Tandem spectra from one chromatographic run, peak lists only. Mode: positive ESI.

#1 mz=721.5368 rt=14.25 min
DOMINANT [over 33%] at m/z 123.0450, 157.1039, 263.2623, 297.2255, 316.2780, 329.2324, 355.1781, 436.3925, 718.5361, 719.5087.

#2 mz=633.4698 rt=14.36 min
DOMINANT [over 33%] at m/z 633.4689.
INTERMEDIATE [8 to 33%] at m/z 184.8903, 631.4886.
MINOR [up to 8%] at m/z 95.0849, 123.0994, 230.1355, 319.1482, 335.2351, 345.3135, 631.4141.

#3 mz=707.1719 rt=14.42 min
DOMINANT [over 33%] at m/z 707.1682.
INTERMEDIATE [8 to 33%] at m/z 223.0702, 355.0770, 356.0733, 357.0657.
MINOR [up to 8%] at m/z 281.0484, 300.0626, 301.0638, 361.0295, 705.4409.

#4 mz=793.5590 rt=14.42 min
DOMINANT [over 33%] at m/z 401.2632, 793.5638.
INTERMEDIATE [8 to 33%] at m/z 117.0951, 135.1153, 184.0759, 262.2541, 402.2677, 415.2853, 790.5494, 791.5568.

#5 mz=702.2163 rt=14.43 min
DOMINANT [over 33%] at m/z 223.0631, 285.0103, 299.0626, 355.0690, 359.0276.
INTERMEDIATE [8 to 33%] at m/z 225.0438, 356.0710, 357.0671, 371.1009, 429.0885.

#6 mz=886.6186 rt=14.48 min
DOMINANT [over 33%] at m/z 494.3260, 884.6027.
INTERMEDIATE [8 to 33%] at m/z 341.2844, 357.2781, 495.3302, 886.6123.
MINOR [up to 8%] at m/z 323.2766, 342.2872, 358.2809, 496.3347.

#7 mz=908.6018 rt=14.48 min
DOMINANT [over 33%] at m/z 908.6012.
MINOR [up to 8%] at m/z 123.0960, 177.1060, 264.2667, 303.0225, 305.9773, 416.2846, 516.3047, 584.2368, 889.7103.

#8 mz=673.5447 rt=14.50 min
DOMINANT [over 33%] at m/z 357.2792.
INTERMEDIATE [8 to 33%] at m/z 147.1181, 149.1316, 175.1498, 184.0732, 215.1775, 263.2367, 339.2662, 356.2921, 358.2820.

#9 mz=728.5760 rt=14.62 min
DOMINANT [over 33%] at m/z 276.2701.
INTERMEDIATE [8 to 33%] at m/z 259.2434, 264.2684, 272.2566, 277.2663, 294.2771, 295.2823, 368.3188, 530.4856, 531.4902.

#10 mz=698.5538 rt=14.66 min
DOMINANT [over 33%] at m/z 262.2518, 401.2690.
INTERMEDIATE [8 to 33%] at m/z 263.2574, 280.2630, 402.2697.
MINOR [up to 8%] at m/z 250.2564, 256.2592, 500.4803, 518.4947, 696.5216.

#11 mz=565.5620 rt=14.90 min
DOMINANT [over 33%] at m/z 282.2811, 310.3127.
INTERMEDIATE [8 to 33%] at m/z 264.2635, 281.2932, 283.2807, 299.3049, 309.3282, 311.3129, 327.3349.
MINOR [up to 8%] at m/z 310.2600.

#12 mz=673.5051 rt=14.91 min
DOMINANT [over 33%] at m/z 357.2787, 673.4980.
INTERMEDIATE [8 to 33%] at m/z 161.1280, 177.1670, 195.1401, 247.1669, 277.2148, 321.2626, 358.2830, 373.2363.

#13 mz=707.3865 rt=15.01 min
DOMINANT [over 33%] at m/z 342.2780.
INTERMEDIATE [8 to 33%] at m/z 309.2569, 343.2805, 344.2896, 365.1378, 563.4933, 597.4901, 675.3632, 676.3594.
MINOR [up to 8%] at m/z 704.5101.

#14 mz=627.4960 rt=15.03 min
DOMINANT [over 33%] at m/z 624.0370, 625.0396.
INTERMEDIATE [8 to 33%] at m/z 106.0512, 109.1043, 145.0611, 223.2070, 252.2397, 269.9341, 280.2239, 542.0251.

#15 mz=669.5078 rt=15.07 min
DOMINANT [over 33%] at m/z 669.5036.
INTERMEDIATE [8 to 33%] at m/z 271.1696, 321.2428, 494.4943, 609.4824, 633.4615.
MINOR [up to 8%] at m/z 168.0555, 203.1805, 219.2130, 269.1879.

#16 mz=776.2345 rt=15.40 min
DOMINANT [over 33%] at m/z 299.0613, 355.0711, 359.0324.
INTERMEDIATE [8 to 33%] at m/z 223.0626, 225.0497, 285.0105, 356.0710, 360.0326, 371.1059, 429.0913.

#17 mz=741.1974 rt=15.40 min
DOMINANT [over 33%] at m/z 167.0565, 239.0956, 299.0621, 359.0282.
INTERMEDIATE [8 to 33%] at m/z 149.0442, 225.0424, 281.0530, 300.0621, 355.0673, 415.0417.

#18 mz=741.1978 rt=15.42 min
DOMINANT [over 33%] at m/z 239.0952, 299.0623, 359.0287.
INTERMEDIATE [8 to 33%] at m/z 167.0562, 225.0440, 281.0511, 300.0637, 344.9778, 360.0300, 415.0364.

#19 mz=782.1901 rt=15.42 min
DOMINANT [over 33%] at m/z 782.1849.
INTERMEDIATE [8 to 33%] at m/z 223.0633, 300.0619, 301.0589, 355.0686, 356.0722, 357.0653, 358.0703, 361.0276.
MINOR [up to 8%] at m/z 359.0672.

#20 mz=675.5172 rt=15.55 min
DOMINANT [over 33%] at m/z 375.2501, 675.5172.
INTERMEDIATE [8 to 33%] at m/z 323.2540, 375.1880, 376.2527, 673.5430.
MINOR [up to 8%] at m/z 191.1472, 357.2862, 417.2655, 673.4504.

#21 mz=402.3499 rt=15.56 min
DOMINANT [over 33%] at m/z 136.0503, 137.0592, 138.0679, 177.0899.
INTERMEDIATE [8 to 33%] at m/z 108.0572, 117.9596, 149.1010, 150.0681, 163.0771, 402.3466.

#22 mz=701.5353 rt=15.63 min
DOMINANT [over 33%] at m/z 401.2670, 701.5311.
INTERMEDIATE [8 to 33%] at m/z 402.2711, 417.2654, 641.5126, 642.5125, 699.5176.
MINOR [up to 8%] at m/z 323.2581, 341.2467, 575.4946.

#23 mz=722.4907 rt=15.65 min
DOMINANT [over 33%] at m/z 495.2648, 551.3266, 552.3312, 607.3881, 663.4532.
INTERMEDIATE [8 to 33%] at m/z 439.2052, 496.2696, 608.3915, 664.4611, 685.4315.

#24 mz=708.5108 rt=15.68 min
DOMINANT [over 33%] at m/z 495.2652, 551.3293, 552.3328, 607.3931.
INTERMEDIATE [8 to 33%] at m/z 439.2051, 496.2687, 608.3846, 663.4547, 664.4618.
MINOR [up to 8%] at m/z 440.2092.

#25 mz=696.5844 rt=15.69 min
DOMINANT [over 33%] at m/z 301.2549, 401.2662, 415.2472.
INTERMEDIATE [8 to 33%] at m/z 109.1028, 113.0589, 219.2125, 283.2446, 302.2584, 319.2616, 321.2462.

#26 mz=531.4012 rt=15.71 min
DOMINANT [over 33%] at m/z 165.0909, 265.1093, 430.3795.
INTERMEDIATE [8 to 33%] at m/z 137.0947, 149.0972, 164.0846, 166.0981, 238.2529, 256.2651, 431.3856.

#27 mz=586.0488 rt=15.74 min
DOMINANT [over 33%] at m/z 558.0186, 586.0462.
INTERMEDIATE [8 to 33%] at m/z 245.9357, 393.9771, 413.9694, 455.9742, 475.9945, 559.0219.
MINOR [up to 8%] at m/z 411.9762, 496.0284.

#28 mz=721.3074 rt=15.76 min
DOMINANT [over 33%] at m/z 495.2690, 551.3236, 552.3306, 553.3893, 607.4022.
INTERMEDIATE [8 to 33%] at m/z 439.2055, 496.2858, 554.3885, 608.3946, 663.4592.

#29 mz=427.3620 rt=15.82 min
DOMINANT [over 33%] at m/z 165.0910, 177.0893.
INTERMEDIATE [8 to 33%] at m/z 95.0873, 137.0972, 149.0928, 163.1107, 164.0812, 191.1078, 205.1247, 219.1372.

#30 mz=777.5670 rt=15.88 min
DOMINANT [over 33%] at m/z 401.2647, 777.5627.
INTERMEDIATE [8 to 33%] at m/z 402.2686.
MINOR [up to 8%] at m/z 175.1338, 207.1736, 261.1451, 299.0631, 299.2384, 302.2620, 373.0838.

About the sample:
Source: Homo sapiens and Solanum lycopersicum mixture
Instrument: maXis
Study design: Benchmark dataset of defined mixtures of four extracts (NIST human serum, two human fecal samples, tomato seedling) at different ratios, run in triplicate. Three chromatographic conditions were run on a qTOF to test ordination methods.
Material: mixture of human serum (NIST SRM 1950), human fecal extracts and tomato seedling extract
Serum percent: 0
Extract: 70/30 methanol/water, SPE Oasis HLB
Project: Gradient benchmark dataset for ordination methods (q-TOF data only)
